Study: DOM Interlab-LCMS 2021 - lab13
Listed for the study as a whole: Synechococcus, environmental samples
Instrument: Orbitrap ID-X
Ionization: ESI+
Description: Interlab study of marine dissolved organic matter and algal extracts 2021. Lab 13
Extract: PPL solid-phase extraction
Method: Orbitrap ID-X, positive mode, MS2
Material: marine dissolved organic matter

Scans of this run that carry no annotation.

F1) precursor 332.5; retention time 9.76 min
332.6|9
297.5|11
283.4|8
266.4|14
265.4|100
251.4|25
233.3|38
223.4|38
215.3|6
209.3|9
205.3|18
191.3|32
167.2|11
149.2|8
135.2|8
111.2|7
95.1|8

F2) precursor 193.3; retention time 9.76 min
193.3|37
175.3|16
165.3|10
149.2|14
147.3|100
133.2|6
131.2|11
123.2|5
119.2|32
105.2|36
95.2|5
93.2|9
91.1|21
81.2|9
79.1|7
67.1|8

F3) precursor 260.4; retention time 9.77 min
243.4|22
229.4|43
225.4|30
211.3|17
197.3|6
193.3|100
175.3|20
165.3|43
149.2|5
147.3|68
133.2|6
123.2|6
119.2|10
107.2|4
105.2|10
81.2|6

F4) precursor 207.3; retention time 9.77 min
207.3|26
207.3|5
189.3|4
173.5|5
167.2|6
166.3|4
165.3|5
161.3|4
151.3|6
147.3|8
147.2|5
144.1|16
133.2|11
126.1|23
121.1|11
119.2|8
105.2|7
103.1|25
93.2|8
89.1|8
85.0|100
57.1|4

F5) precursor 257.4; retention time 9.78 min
243.4|12
229.4|28
225.4|17
211.3|16
199.3|17
195.3|19
193.3|100
175.3|21
173.1|8
167.3|25
165.3|36
155.1|6
149.2|17
147.3|65
146.8|5
119.2|17
107.2|15
105.2|14
81.2|12

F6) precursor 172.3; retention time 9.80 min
172.3|100
130.3|22
116.2|28
74.2|4
60.1|21
57.1|13

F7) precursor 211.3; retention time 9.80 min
211.3|70
193.3|100
179.3|27
169.3|47
165.3|73
151.3|40
149.2|28
147.3|66
146.8|7
137.2|23
133.2|33
129.1|16
119.2|23
115.1|12
105.2|36
97.2|30
95.2|27
91.1|25
89.0|8
85.1|7
81.2|43
55.1|10

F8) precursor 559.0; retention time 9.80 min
559.0|75
558.9|7
542.9|20
541.9|35
541.8|6
509.7|8
491.7|7
491.7|9
463.7|6
449.6|7
349.6|6
291.5|15
251.4|6
233.4|43
176.3|6
175.3|60
173.5|20
131.2|6
118.2|8
117.2|100
115.2|15
107.2|6

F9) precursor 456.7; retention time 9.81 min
439.7|24
439.6|66
421.6|43
421.6|50
407.6|36
407.6|100
393.6|26
389.6|39
389.5|45
379.6|44
375.5|30
365.5|31
361.5|40
347.5|42
329.5|40
173.5|25
157.3|31

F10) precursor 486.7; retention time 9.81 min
486.7|21
469.7|50
452.6|35
451.7|35
451.6|68
438.6|47
437.7|41
437.6|100
433.7|25
419.6|42
419.6|88
409.6|42
405.6|55
391.6|54
387.5|45
377.5|53
359.5|49
345.5|36
327.4|31
317.5|31
313.5|33

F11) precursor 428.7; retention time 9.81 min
428.8|9
428.7|5
410.7|8
392.6|23
317.5|18
285.5|13
254.4|16
221.3|12
215.3|14
214.4|28
197.3|94
165.3|100
157.2|22
125.2|12
123.2|13
109.2|19
95.2|12
95.1|16
83.1|24

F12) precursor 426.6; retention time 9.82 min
409.6|85
395.6|27
391.6|31
391.6|59
377.6|63
377.5|100
363.5|33
359.5|48
349.5|46
345.5|35
331.5|59
317.5|44
299.4|36
271.4|30
257.4|29
145.2|29

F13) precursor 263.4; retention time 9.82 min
263.4|100
263.4|42
245.4|31
231.3|17
203.3|18
203.3|34
189.3|47
161.3|23
159.3|15
157.3|17
147.2|22
135.2|6
133.2|18
121.2|16
119.2|21
107.2|16
105.2|16
81.1|11

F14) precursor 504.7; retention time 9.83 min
504.8|70
504.7|58
504.7|51
487.8|42
487.7|100
487.7|93
473.6|42
469.7|50
455.7|32
455.6|38
427.6|38
227.3|28
211.3|28
167.2|29
165.3|32
163.2|31
151.2|36
135.2|29
127.2|29
123.2|33
109.2|32
97.2|32

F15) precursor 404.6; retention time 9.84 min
404.7|34
404.6|57
404.6|83
404.6|57
387.6|92
373.5|69
345.5|49
344.5|49
341.5|60
337.5|54
327.5|69
292.4|47
288.6|49
177.3|59
173.5|100
151.2|48
137.2|68

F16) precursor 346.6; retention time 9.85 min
346.7|31
329.5|15
297.5|14
279.4|55
265.4|29
265.4|17
247.4|85
237.3|16
233.4|27
229.3|42
219.4|82
201.3|100
183.3|17
169.3|15
159.3|19
153.2|16
115.2|35
111.2|15

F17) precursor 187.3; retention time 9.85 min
187.3|16
187.3|13
187.3|16
173.5|11
169.3|13
133.2|31
123.2|100
120.1|4
109.2|13
105.2|11
93.2|15
88.1|34
83.2|45
81.2|87
71.1|15
67.1|20
59.1|13
55.1|28

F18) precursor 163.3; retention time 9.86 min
163.3|100
163.2|11
163.2|2
145.2|17
135.3|26
121.2|10
119.2|16
117.2|9
107.2|13
105.2|6
105.1|22
98.1|2
97.2|7
95.1|7
93.2|23
91.1|19
81.2|9
79.1|37
72.9|2
67.1|32
55.1|3

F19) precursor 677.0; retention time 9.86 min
677.1|7
677.0|8
660.9|6
641.9|6
609.9|6
319.5|5
289.6|15
288.6|100
276.0|5
259.4|7
244.5|21
236.2|6
191.3|6
181.3|8
173.6|6
173.6|11
173.5|45
119.2|7
97.6|5
97.2|6
95.1|7
85.2|6

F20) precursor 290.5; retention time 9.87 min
290.6|100
241.4|39
209.3|28
195.3|32
191.3|11
163.3|58
145.2|10
135.3|13
125.2|17
121.2|8
111.2|17
107.2|7
106.2|10
88.2|6
85.1|8
67.1|5

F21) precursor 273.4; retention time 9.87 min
241.4|12
209.3|32
195.3|40
191.3|19
163.3|100
145.2|23
135.3|32
125.2|32
121.2|23
119.2|5
111.2|31
93.2|6
85.1|16
81.2|12
79.1|10
67.1|20

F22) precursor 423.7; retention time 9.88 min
423.7|17
241.5|13
240.5|100

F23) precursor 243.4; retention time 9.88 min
229.4|36
211.3|12
193.3|100
175.3|24
165.3|38
147.3|98
133.2|7
123.2|9
123.2|9
121.2|6
119.2|9
109.2|10
105.2|24
95.2|8
81.2|13
69.1|6

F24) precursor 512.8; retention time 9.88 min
512.9|100
496.7|23
495.7|38
494.8|42
478.7|21
477.7|36
477.7|41
471.7|19
464.7|26
463.7|23
463.7|62
463.6|29
445.7|20
445.6|44
431.6|29
427.6|22
417.6|29
413.6|26
403.6|30
399.6|20
385.5|22
325.5|19

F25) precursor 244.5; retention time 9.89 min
244.5|100
85.2|4
71.2|10
62.1|23
57.1|17

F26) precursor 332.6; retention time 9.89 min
332.6|100
315.5|4
301.5|3
301.4|3
287.4|3
283.4|3
273.4|3
270.5|21
265.4|4
205.3|4
150.3|7
141.2|5
129.2|3
123.2|5
88.2|22
70.1|4

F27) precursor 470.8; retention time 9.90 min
470.8|4
453.8|8
453.7|5
453.6|4
435.6|7
421.6|8
421.6|7
403.6|7
393.6|4
375.6|5
375.5|5
361.5|4
361.5|4
203.3|4
173.5|4
146.2|8
145.2|100
87.1|8
73.1|59

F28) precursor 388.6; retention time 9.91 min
353.5|21
339.5|16
339.5|18
322.5|21
321.5|100
303.5|25
290.4|17
289.4|93
279.4|15
271.4|13
261.4|28
223.4|16
191.3|28
167.2|58
153.2|18
135.2|10
107.2|23

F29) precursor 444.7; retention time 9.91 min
444.7|100
444.7|10
427.6|17
409.6|33
403.6|15
395.6|57
377.6|19
377.5|32
367.5|26
363.5|28
349.5|27
345.5|23
335.5|30
331.5|15
317.5|28
299.4|16
275.4|17
173.5|21

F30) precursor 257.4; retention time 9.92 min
257.4|11
239.4|7
225.4|100
207.3|62
175.3|9
149.2|7
147.3|8
119.2|8
109.2|7
99.1|14
97.2|9
95.2|8
95.1|42
93.2|7
81.2|9
71.1|7

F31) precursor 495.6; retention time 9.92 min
495.7|21
495.7|18
495.6|100
479.7|18
479.7|15
478.7|9
461.7|20
461.6|13
447.6|19
447.6|22
429.6|12
401.6|11
187.3|15
171.3|9
145.2|11
133.2|18
119.2|14
107.2|11
105.2|15
95.2|9
93.2|11
79.1|16

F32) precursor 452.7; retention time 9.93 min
452.7|37
452.6|27
435.7|32
435.6|100
417.6|34
417.6|86
403.6|91
389.6|42
385.5|51
375.6|42
371.6|27
357.5|50
343.5|38
339.5|29
329.5|28
325.5|34
315.5|27
241.4|30

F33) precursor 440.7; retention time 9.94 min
440.7|21
423.6|70
409.6|24
405.6|78
391.6|100
391.5|30
377.6|23
373.5|68
363.5|37
359.5|34
345.5|52
331.5|39
327.5|32
313.5|32
303.5|23
285.4|32
271.4|28

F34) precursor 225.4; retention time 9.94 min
225.4|42
225.4|100
207.3|63
197.3|40
184.4|25
147.3|24
118.1|5
107.2|19
105.2|20
97.2|35
95.2|19
95.1|88
93.2|19
91.1|21
85.0|4
81.2|31
67.1|17
57.1|34
55.1|7

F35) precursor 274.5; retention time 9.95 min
274.5|15
239.4|4
225.4|100
207.3|22
197.3|35
189.3|3
179.3|6
161.3|6
151.3|4
125.2|5
111.2|5
107.2|4
95.2|3
95.1|9
81.2|4
57.1|8

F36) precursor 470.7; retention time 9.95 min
454.7|5
453.8|7
453.7|14
435.7|8
435.6|17
421.6|22
421.6|9
407.6|8
403.6|8
403.6|18
393.6|9
389.5|8
379.6|8
375.6|11
361.5|12
343.5|11
315.5|9
145.2|100
87.1|7
73.1|57

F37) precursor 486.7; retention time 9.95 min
486.7|36
470.7|24
469.7|48
451.7|58
451.6|65
438.6|49
437.7|44
437.6|100
419.6|59
419.6|64
405.6|29
405.6|47
401.6|31
391.6|54
387.5|38
377.5|68
373.5|29
359.5|49
345.5|38
331.5|32
173.5|29

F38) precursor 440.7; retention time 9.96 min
425.6|38
425.6|50
407.6|60
407.6|42
401.6|33
393.6|82
393.5|100
375.6|73
375.5|42
365.5|44
361.5|32
347.5|38
347.5|34
333.5|42
329.5|31
315.5|39

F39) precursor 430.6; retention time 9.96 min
430.7|66
430.7|50
430.6|35
395.6|40
381.6|56
381.5|100
363.5|68
363.5|50
353.5|37
349.5|61
335.5|51
331.5|43
321.5|60
303.5|43
303.4|34
293.4|33
289.4|38
184.3|42

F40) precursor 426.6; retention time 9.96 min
409.6|69
391.6|35
391.6|63
377.6|33
377.5|100
363.5|30
359.5|29
359.5|49
349.5|48
345.5|34
335.5|33
331.5|56
317.5|48
299.4|39
271.4|33
173.5|29

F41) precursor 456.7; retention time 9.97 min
439.7|28
439.6|61
421.6|42
421.6|46
407.6|56
407.6|100
393.6|33
389.6|48
389.5|50
379.6|36
375.5|36
361.5|44
347.5|41
329.5|36
301.4|29
287.4|36
173.5|33

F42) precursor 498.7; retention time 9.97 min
481.7|30
481.7|40
480.8|26
464.7|26
463.7|72
463.7|58
450.6|42
449.7|50
449.6|100
445.7|28
435.6|25
431.6|60
431.6|51
421.6|37
417.6|32
417.6|36
403.6|29
403.6|50
389.5|43
371.6|25
371.5|30
171.3|30

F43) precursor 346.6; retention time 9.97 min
311.5|14
297.5|10
293.5|13
280.4|15
279.4|100
265.4|57
261.4|25
251.4|24
247.4|65
237.4|18
229.3|13
219.4|33
201.3|37
173.3|17
163.2|13
85.1|14

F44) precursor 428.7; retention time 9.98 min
411.6|47
393.6|54
387.6|21
379.6|100
379.5|38
361.5|65
351.5|26
347.5|33
337.5|21
333.5|48
319.5|36
301.4|35
287.4|27
273.4|32
259.4|22
245.4|21

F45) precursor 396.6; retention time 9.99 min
379.6|100
379.6|79
361.6|83
361.5|37
347.5|79
347.5|65
329.5|37
319.5|44
311.5|44
305.4|39
293.4|48
287.4|52
277.4|50
273.4|41
259.4|37
149.2|37

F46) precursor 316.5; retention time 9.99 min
299.5|10
299.4|13
267.4|100
267.4|32
249.4|50
249.4|17
235.3|13
231.4|15
225.3|14
223.4|9
221.4|16
221.3|17
205.3|26
189.3|15
165.3|28
153.2|11
123.2|12

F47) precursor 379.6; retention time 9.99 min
379.6|83
379.5|78
363.5|68
361.6|81
347.5|47
345.5|60
331.5|51
329.5|46
317.5|45
305.4|45
287.4|100
273.4|63
227.3|47
203.3|68
191.3|60
149.2|95
69.1|36

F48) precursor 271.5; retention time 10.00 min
271.6|52
239.4|16
221.4|12
193.4|15
175.3|100
147.3|14
135.3|24
133.2|22
119.2|19
111.2|21
109.2|24
97.2|19
95.2|31
93.2|19
81.2|21
67.1|15

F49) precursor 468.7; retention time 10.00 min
468.7|24
468.7|33
451.7|74
451.6|61
434.7|16
433.7|16
433.7|88
433.6|60
419.6|78
419.6|100
405.6|33
401.6|53
401.6|48
391.6|44
377.5|33
373.6|41
373.5|34
359.5|46
355.5|32
341.5|32
341.5|40
331.5|34

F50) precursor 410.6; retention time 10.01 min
410.6|37
393.6|96
393.5|38
379.6|36
375.6|86
361.5|100
361.5|35
343.5|52
333.5|61
333.5|39
319.5|38
315.5|54
301.4|49
283.4|38
273.4|33
173.5|40

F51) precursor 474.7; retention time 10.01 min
474.8|33
474.7|48
474.7|34
457.7|60
433.6|44
425.6|100
407.6|39
407.6|64
393.5|51
379.6|42
375.5|39
347.5|53
333.5|33
327.5|37
319.5|38
315.4|35
305.4|36
231.3|35
173.5|75
109.2|33

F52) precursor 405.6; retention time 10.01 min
405.6|32
405.6|100
405.6|36
389.6|36
389.5|16
387.6|22
373.5|34
371.6|29
355.5|17
345.5|24
327.5|24
313.5|18
311.5|16
285.4|27
253.4|16
115.2|14
111.2|16

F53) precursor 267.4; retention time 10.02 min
267.4|89
253.4|46
249.4|65
235.4|71
231.4|42
207.3|100
207.3|45
189.3|44
183.3|35
173.5|45
161.3|39
153.2|41
147.2|34
133.2|33
123.2|91
119.2|35
107.2|32

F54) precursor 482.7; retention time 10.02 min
482.8|28
482.7|30
465.7|35
465.7|74
447.7|63
447.6|80
433.7|38
433.6|100
433.6|37
429.7|27
419.6|28
415.6|44
415.6|68
405.6|32
405.6|26
401.6|36
391.6|26
387.6|44
373.5|33
359.5|27
355.5|39
173.5|45

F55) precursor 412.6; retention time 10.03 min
397.6|51
379.6|44
365.5|100
347.5|47
337.5|43
333.5|39
323.5|24
319.5|56
305.4|45
287.4|38
277.4|25
273.4|27
259.4|29
245.4|32
227.3|22
173.5|22

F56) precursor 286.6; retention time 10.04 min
286.6|10
286.6|50
269.5|6
268.5|100
255.4|13
237.4|4
198.3|3
170.3|4
167.3|5
113.2|43
111.2|4
100.2|9
99.1|3
86.1|27
71.2|6
69.1|4
57.1|9

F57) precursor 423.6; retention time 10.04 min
423.6|99
423.6|33
407.6|74
407.6|44
391.6|50
389.6|64
375.6|52
375.5|58
373.5|40
347.5|33
345.5|46
331.5|32
313.5|45
297.4|31
285.4|41
215.3|100

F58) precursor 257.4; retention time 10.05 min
239.4|12
225.4|100
207.3|54
179.3|15
161.3|18
151.3|9
147.3|8
133.2|9
119.2|9
113.2|24
109.2|56
107.2|13
105.2|10
95.1|18
81.2|9
57.1|21

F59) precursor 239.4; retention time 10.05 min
239.4|31
207.3|53
207.3|15
179.3|21
165.3|21
161.3|18
151.3|17
133.2|26
119.2|18
109.2|100
105.2|19
95.2|20
95.1|16
81.2|19
67.1|16
57.1|33
55.1|4

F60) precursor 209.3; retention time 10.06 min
209.4|32
209.3|97
191.3|72
181.3|37
167.3|37
163.3|87
149.2|41
145.2|54
144.1|8
139.2|51
126.1|14
125.2|71
121.2|41
103.1|22
97.2|63
93.2|36
86.0|11
85.0|100
83.1|30
79.1|43
67.1|41
55.1|39

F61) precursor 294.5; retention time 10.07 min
263.4|4
172.3|3
171.3|100
155.3|6
131.2|3
95.1|5
73.1|4
69.1|5
57.1|18

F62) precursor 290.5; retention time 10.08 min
290.6|100
272.6|5
241.4|26
227.4|43
209.3|24
195.3|5
191.3|12
181.3|5
167.3|10
163.3|12
145.2|4
139.2|10
135.3|3
121.2|3
88.2|4
70.1|3

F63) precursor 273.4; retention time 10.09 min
241.4|12
227.4|100
209.3|62
195.3|9
191.3|36
181.3|15
167.3|34
163.3|42
145.2|18
139.2|41
135.3|10
125.2|10
121.2|14
113.2|8
97.2|14
95.2|10
